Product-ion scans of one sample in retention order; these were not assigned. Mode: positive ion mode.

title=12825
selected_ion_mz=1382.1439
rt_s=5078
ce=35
1366.0909=264
1363.6071=1000
1301.1553=112
1178.3151=220
1014.7867=453

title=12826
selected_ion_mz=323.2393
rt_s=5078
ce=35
305.2586=1000
295.2338=168
287.2217=170
268.2592=152
265.0849=295
247.2300=369
245.2813=182
235.2122=174
197.0747=251
183.0483=311
149.0911=211
142.9609=168
121.0869=240
108.9664=156

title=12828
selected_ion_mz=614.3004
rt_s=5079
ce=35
596.7412=112
595.9188=1000
578.1200=113
573.2288=141
569.7300=161
568.6335=208
567.6799=167
553.5065=252
464.2244=137
440.1477=229
425.3815=170
371.1532=130
321.3664=187
296.0363=119

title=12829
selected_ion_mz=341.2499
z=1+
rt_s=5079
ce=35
325.3821=1000
324.3370=201
307.3349=69

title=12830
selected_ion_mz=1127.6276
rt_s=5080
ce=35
1091.9553=236
1081.1211=1000
1073.1718=148
1071.7789=798
1049.3127=137
958.1322=141
953.8859=114
861.2821=256

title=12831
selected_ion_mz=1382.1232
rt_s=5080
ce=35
1289.0059=677
1056.6478=1000

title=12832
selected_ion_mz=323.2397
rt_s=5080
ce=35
305.2304=1000
295.3139=130
287.2111=219
277.2371=129
265.1042=135
253.2525=116
247.2950=205
245.2757=235
197.1091=127
183.1064=269
149.0854=145
135.1149=159
121.1433=175
109.0849=116

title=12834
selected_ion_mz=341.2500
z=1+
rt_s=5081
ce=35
325.3142=1000
315.3863=25
249.1677=29
247.1161=52

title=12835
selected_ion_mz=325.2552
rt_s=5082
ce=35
306.7122=32
289.1353=21
284.0439=34
278.8930=21
269.1917=1000
268.1909=277
267.1410=43
249.2885=26
247.2107=65
213.1031=36
196.9433=28
170.9827=24
157.0791=29
135.1001=34

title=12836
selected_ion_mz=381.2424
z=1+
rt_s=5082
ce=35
373.3286=47
365.3336=34
364.3187=503
363.3119=1000
361.0583=20
345.9382=22
341.0179=57
326.9410=23
322.2677=34

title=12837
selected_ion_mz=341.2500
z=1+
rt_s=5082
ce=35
324.2983=1000
323.2859=713
305.2573=38
300.8167=78
247.2294=102
232.2283=34
231.1713=70
217.2422=63
186.8946=32
173.0113=35
149.0995=48
135.1137=107
122.1653=38
121.0109=59

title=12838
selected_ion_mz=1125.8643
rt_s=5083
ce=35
1107.1498=1000
1082.2649=174
1067.6942=782
1063.2172=829
983.9113=250
893.8516=187
893.1431=237
827.6370=887
727.8054=589
721.2433=250
699.3162=203
596.6862=732
591.1897=362
561.2225=904

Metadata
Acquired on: LTQ-FT (Thermo Fisher Scientific)
This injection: blank injection
Project: LC-MS analysis of parsley
